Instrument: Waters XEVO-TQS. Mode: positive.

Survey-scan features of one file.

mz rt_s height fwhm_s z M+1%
360.891 826 5.8e5 16 - -
507.662 829 1.3e6 28 - -
598.810 829 1.2e6 25 - -
148.447 829 9.9e5 38 - -
456.903 829 9.6e5 28 - -
191.141 829 8.7e5 16 - -
395.583 829 8.4e5 25 - -
231.338 829 8.0e5 54 - -
599.002 829 6.5e5 16 - -
394.431 832 1.7e6 28 - -
278.960 832 1.2e6 63 - -
359.291 832 1.0e6 66 - -
528.080 832 9.5e5 25 - -
278.896 832 9.2e5 73 - -
505.485 832 9.1e5 35 - -
423.171 832 8.1e5 38 - -
456.583 835 1.1e6 16 - -
422.595 835 8.3e5 73 - -
319.157 835 7.2e5 25 - -
421.443 839 1.2e6 171 - -
422.787 839 1.1e6 35 - -
430.340 839 9.8e5 85 - -
279.152 839 9.5e5 44 - -
457.095 839 8.2e5 70 - -
337.016 839 6.2e5 25 - -
231.274 842 2.0e6 28 - -
279.088 842 1.1e6 82 - -
139.934 842 9.9e5 70 - -
456.839 842 9.6e5 28 - -
149.983 842 7.8e5 19 - -
528.016 845 1.1e6 35 - -
563.477 845 1.0e6 60 - -
395.519 845 7.0e5 28 - -
490.187 845 6.6e5 28 - -
385.790 848 6.5e5 28 - -
231.082 851 3.8e6 16 - -
501.133 851 2.1e6 13 - -
457.223 851 1.3e6 32 - -
395.967 851 9.1e5 22 - -
527.824 851 9.0e5 32 - -
506.126 851 8.8e5 51 - -
396.351 851 7.3e5 25 - -
433.028 851 5.6e5 25 - -
140.126 854 1.6e6 19 - -
500.621 854 1.5e6 38 - -
493.964 854 1.3e6 32 - -
493.388 854 1.1e6 47 - -
528.208 854 7.8e5 28 - -
456.519 854 7.5e5 32 - -
395.775 854 7.0e5 54 - -
396.799 854 6.5e5 16 - -
190.629 854 6.2e5 25 - -
431.620 854 5.8e5 25 - -
190.885 858 1.9e6 19 - -
422.851 858 1.4e6 41 - -
422.723 861 1.1e6 32 - -
139.742 861 1.1e6 28 - -
466.696 861 1.0e6 28 - -
492.556 864 1.6e6 22 - -
563.925 864 1.3e6 41 - -
456.903 864 1.2e6 54 - -
467.145 864 1.0e6 51 - -
489.995 864 8.8e5 51 - -
505.677 864 8.6e5 25 - -
466.568 864 8.4e5 51 - -
508.110 867 1.8e6 35 - -
167.266 867 1.4e6 25 - -
507.406 867 1.2e6 79 - -
500.557 867 1.1e6 13 - -
396.095 867 8.5e5 22 - -
571.862 870 1.1e6 38 - -
527.696 870 7.8e5 25 - -
507.534 877 1.1e6 47 - -
507.982 877 9.0e5 73 - -
501.645 877 7.8e5 22 - -
140.190 877 6.0e5 44 - -
466.056 880 2.1e6 28 - -
519.631 880 7.1e5 25 - -
466.120 883 2.3e6 51 - -
278.704 883 1.0e6 28 - -
527.760 883 8.0e5 35 - -
431.748 883 6.4e5 19 - -
564.181 886 6.8e5 35 - -
492.364 886 6.7e5 19 - -
492.428 889 1.4e6 32 - -
572.182 889 1.3e6 32 - -
139.806 889 1.0e6 63 - -
407.681 889 8.2e5 32 - -
571.478 889 6.2e5 22 - -
465.672 892 1.7e6 54 - -
395.583 892 1.4e6 57 - -
139.998 892 7.7e5 51 - -
489.547 892 5.6e5 28 - -
527.888 892 5.0e5 41 - -
140.126 896 1.1e6 19 - -
493.388 896 8.9e5 32 - -
396.223 896 8.7e5 35 - -
670.115 896 7.5e5 22 - -
429.636 899 1.7e6 32 - -
230.442 899 1.2e6 25 - -
466.376 899 1.2e6 95 - -
120.284 899 9.5e5 28 - -
430.212 902 1.4e6 73 - -
396.287 902 1.0e6 19 - -
493.324 905 1.3e6 22 - -
422.915 905 1.2e6 38 - -
231.978 905 6.0e5 25 - -
119.643 908 2.2e6 22 - -
493.196 908 1.9e6 25 - -
395.711 908 1.1e6 35 - -
396.095 908 9.0e5 16 - -
528.144 908 7.0e5 25 - -
119.964 911 2.3e6 32 - -
571.926 911 1.3e6 32 - -
231.338 911 1.1e6 25 - -
430.340 911 9.3e5 22 - -
190.821 915 1.7e6 25 - -
564.053 915 1.6e6 9 - -
385.662 915 8.9e5 13 - -
563.669 915 8.7e5 38 - -
395.263 918 2.8e6 123 - -
119.772 918 1.9e6 32 - -
421.827 921 3.6e6 190 - -
394.687 921 3.1e6 73 - -
167.138 921 2.4e6 66 - -
395.391 921 2.1e6 85 - -
386.046 924 2.3e6 25 - -
395.903 924 2.0e6 22 - -
385.726 924 1.9e6 41 - -
385.918 924 1.8e6 28 - -
279.152 924 1.6e6 22 - -
148.831 927 5.7e6 13 - -
149.151 927 5.2e6 16 - -
457.223 927 5.0e6 13 - -
457.031 927 5.0e6 13 - -
456.903 927 4.6e6 19 - -
148.959 927 4.6e6 19 - -
149.087 927 4.4e6 22 - -
148.639 927 4.3e6 22 - -
148.575 927 4.2e6 19 - -
456.711 927 4.0e6 22 - -
787.890 927 4.0e6 16 - -
422.019 927 3.9e6 152 - -
456.967 927 3.9e6 13 - -
394.943 927 3.9e6 35 - -
456.839 927 3.3e6 32 - -
492.812 927 3.3e6 13 - -
457.351 927 3.2e6 13 - -
148.511 927 3.1e6 19 - -
421.635 927 3.1e6 117 - -
492.940 927 2.9e6 25 - -
149.215 927 2.9e6 16 - -
166.882 927 2.9e6 28 - -
429.828 927 2.4e6 28 - -
430.084 927 2.4e6 38 - -
167.010 927 2.4e6 28 - -
493.132 927 2.2e6 25 - -
358.842 930 8.1e6 13 - -
358.778 930 8.0e6 13 - -
148.767 930 7.3e6 16 - -
358.906 930 6.8e6 25 - -
360.763 930 6.7e6 19 - -
358.971 930 6.7e6 25 - -
358.650 930 6.3e6 13 - -
358.586 930 6.2e6 19 - -
149.023 930 6.2e6 19 - -
359.034 930 6.1e6 35 - -
358.714 930 5.9e6 19 - -
358.394 930 5.5e6 9 - -
148.895 930 5.4e6 22 - -
359.099 930 5.3e6 16 - -
269.039 930 4.7e6 9 - -
148.703 930 4.7e6 22 - -
267.887 930 4.5e6 28 - -
358.522 930 4.2e6 32 - -
358.458 930 4.2e6 16 - -
359.163 930 3.9e6 28 - -
716.265 930 3.9e6 19 - -
359.227 930 3.5e6 41 - -
421.763 930 3.4e6 136 - -
394.559 930 3.3e6 54 - -
359.291 930 3.1e6 32 - -
421.443 930 2.6e6 32 - -
422.531 930 2.4e6 63 - -
429.508 930 2.3e6 41 - -
359.355 930 2.0e6 19 - -
492.620 930 1.7e6 51 - -
422.147 934 5.0e6 57 - -
422.083 934 4.5e6 92 - -
395.007 934 4.2e6 41 - -
395.199 934 4.2e6 28 - -
395.071 934 4.1e6 79 - -
421.699 934 4.1e6 111 - -
395.327 934 3.5e6 51 - -
395.135 934 3.3e6 85 - -
430.020 934 2.3e6 54 - -
422.979 934 2.2e6 22 - -
395.455 934 1.9e6 32 - -
385.534 937 2.5e6 38 - -
422.403 937 1.9e6 38 - -
385.854 937 1.8e6 95 - -
394.495 940 1.9e6 51 - -
430.148 940 1.9e6 35 - -
492.876 940 1.3e6 32 - -
338.104 943 3.6e6 32 - -
421.571 943 3.1e6 47 - -
338.424 943 3.0e6 25 - -
338.040 943 3.0e6 41 - -
429.700 943 2.9e6 19 - -
338.360 943 2.2e6 35 - -
337.848 943 2.2e6 47 - -
422.723 943 1.6e6 28 - -
201.766 943 1.6e6 32 - -
374.332 943 1.5e6 22 - -
139.166 943 1.1e6 13 - -
421.891 946 3.6e6 111 - -
394.431 946 1.7e6 25 - -
202.278 949 1.5e6 19 - -
338.168 952 3.5e6 41 - -
338.296 952 3.3e6 47 - -
346.297 952 2.8e6 41 - -
337.912 952 2.3e6 60 - -
202.150 952 1.8e6 44 - -
167.074 952 1.7e6 25 - -
337.656 952 1.6e6 35 - -
373.756 952 1.5e6 38 - -
118.107 956 7.7e6 79 - -
118.043 956 7.4e6 85 - -
117.723 956 7.1e6 57 - -
178.787 956 7.0e6 25 - -
333.879 956 6.3e6 16 - -
118.299 956 6.0e6 79 - -
117.659 956 5.7e6 79 - -
333.943 956 5.1e6 9 - -
334.071 956 5.0e6 22 - -
333.751 956 4.5e6 25 - -
334.199 956 4.4e6 32 - -
334.263 956 4.4e6 44 - -
117.595 956 4.2e6 54 - -
334.135 956 4.2e6 22 - -
334.007 956 4.1e6 28 - -
333.815 956 3.9e6 16 - -
180.963 956 3.6e6 28 - -
180.899 956 3.5e6 41 - -
181.091 956 3.5e6 44 - -
346.041 956 3.4e6 16 - -
346.233 956 3.3e6 19 - -
163.809 956 3.2e6 32 - -
305.588 956 3.0e6 19 - -
345.721 956 3.0e6 35 - -
345.977 956 2.9e6 28 - -
305.652 956 2.8e6 35 - -
305.716 956 2.7e6 19 - -
345.785 956 2.4e6 25 - -
348.281 956 2.4e6 22 - -
180.643 956 2.4e6 95 - -
346.105 956 2.3e6 44 - -
346.169 956 2.2e6 35 - -
278.576 956 2.1e6 28 - -
250.860 956 2.0e6 70 - -
201.894 956 1.7e6 32 - -
278.640 956 1.5e6 38 - -
252.973 956 1.4e6 38 - -
422.851 956 1.4e6 25 - -
202.214 956 1.3e6 38 - -
306.228 956 1.3e6 19 - -
361.531 959 6.1e6 22 - -
305.524 959 5.9e6 19 - -
333.687 959 4.9e6 28 - -
361.723 959 4.4e6 16 - -
361.979 959 4.3e6 19 - -
361.787 959 4.2e6 19 - -
362.299 959 3.9e6 16 - -
348.025 959 3.8e6 16 - -
161.825 959 3.5e6 66 - -
161.761 959 3.5e6 63 - -
361.851 959 3.3e6 25 - -
337.976 959 3.2e6 51 - -
334.391 959 3.2e6 19 - -
162.081 959 2.5e6 51 - -
180.579 959 2.4e6 25 - -
305.844 959 2.4e6 19 - -
306.036 959 2.1e6 32 - -
305.908 959 2.1e6 25 - -
334.519 959 1.9e6 16 - -
167.202 959 1.5e6 13 - -
333.623 962 6.1e6 32 - -
178.915 962 4.7e6 152 - -
178.723 962 4.5e6 139 - -
362.235 962 3.7e6 32 - -
361.659 962 3.6e6 35 - -
178.595 962 3.6e6 142 - -
361.915 962 3.4e6 13 - -
161.889 962 3.3e6 85 - -
362.171 962 3.0e6 28 - -
305.780 962 2.9e6 16 - -
117.531 962 2.7e6 60 - -
362.363 962 2.7e6 19 - -
163.617 962 2.7e6 41 - -
161.569 962 2.7e6 57 - -
337.784 962 2.3e6 28 - -
337.720 962 2.3e6 38 - -
250.988 962 2.3e6 95 - -
252.781 962 1.5e6 32 - -
164.129 962 1.5e6 44 - -
120.156 962 1.4e6 25 - -
124.060 962 1.4e6 35 - -
721.065 965 6.8e6 16 - -
721.193 965 6.6e6 16 - -
721.129 965 6.1e6 19 - -
721.321 965 5.9e6 16 - -
721.001 965 5.0e6 16 - -
720.681 965 5.0e6 13 - -
720.937 965 4.8e6 19 - -
361.595 965 4.7e6 22 - -
721.833 965 4.1e6 16 - -
422.211 965 3.9e6 70 - -
722.217 965 3.9e6 13 - -
722.154 965 3.7e6 16 - -
362.107 965 3.7e6 19 - -
394.815 965 3.5e6 95 - -
334.327 965 3.3e6 28 - -
722.346 965 3.2e6 16 - -
118.363 965 2.9e6 92 - -
721.898 965 2.9e6 16 - -
720.617 965 2.8e6 19 - -
662.818 965 2.7e6 19 - -
422.339 965 2.5e6 60 - -
662.882 965 2.2e6 13 - -
722.602 965 2.2e6 13 - -
422.979 965 2.1e6 25 - -
269.999 965 1.8e6 28 - -
423.043 965 1.7e6 19 - -
250.476 965 1.6e6 19 - -
457.735 965 1.6e6 32 - -
723.114 965 1.2e6 19 - -
721.257 968 6.7e6 16 - -
721.385 968 6.6e6 16 - -
720.745 968 6.1e6 16 - -
720.873 968 6.1e6 16 - -
721.513 968 6.0e6 16 - -
721.449 968 5.9e6 16 - -
720.809 968 5.8e6 19 - -
721.641 968 5.0e6 13 - -
722.282 968 4.4e6 13 - -
721.705 968 3.7e6 16 - -
721.769 968 3.6e6 16 - -
721.577 968 3.4e6 19 - -
722.025 968 3.4e6 13 - -
662.946 968 3.2e6 16 - -
722.410 968 3.1e6 19 - -
663.138 968 3.1e6 13 - -
721.961 968 3.1e6 22 - -
722.474 968 3.0e6 16 - -
663.330 968 3.0e6 13 - -
458.311 968 2.9e6 35 - -
458.119 968 2.8e6 22 - -
458.183 968 2.7e6 28 - -
663.202 968 2.7e6 22 - -
722.538 968 2.6e6 16 - -
722.090 968 2.5e6 16 - -
663.266 968 2.5e6 16 - -
662.754 968 2.4e6 22 - -
663.394 968 2.0e6 16 - -
458.439 968 1.9e6 25 - -
252.397 968 1.6e6 79 - -
250.668 968 1.5e6 35 - -
458.375 971 3.4e6 16 - -
181.155 971 2.7e6 111 - -
457.927 971 2.5e6 19 - -
164.065 971 2.0e6 82 - -
458.503 971 1.8e6 41 - -
252.717 971 1.6e6 76 - -
459.015 971 1.2e6 13 - -
161.697 975 3.1e6 63 - -
458.247 975 2.5e6 25 - -
458.055 975 2.2e6 28 - -
457.799 975 2.0e6 22 - -
250.604 975 1.8e6 82 - -
313.781 975 1.3e6 32 - -
421.507 978 3.0e6 130 - -
486.411 978 2.6e6 22 - -
486.155 978 2.3e6 28 - -
485.963 978 1.8e6 38 - -
486.091 978 1.8e6 28 - -
422.403 978 1.6e6 13 - -
359.355 978 1.3e6 22 - -
422.275 981 4.5e6 19 - -
161.633 981 2.7e6 133 - -
486.219 981 2.3e6 22 - -
486.027 984 1.8e6 35 - -
148.767 984 1.5e6 41 - -
368.188 984 1.3e6 13 - -
485.899 984 1.1e6 16 - -
182.116 987 8.1e6 13 - -
182.244 987 8.1e6 16 - -
181.732 987 7.3e6 13 - -
181.796 987 6.8e6 13 - -
182.372 987 6.7e6 9 - -
421.955 987 4.3e6 127 - -
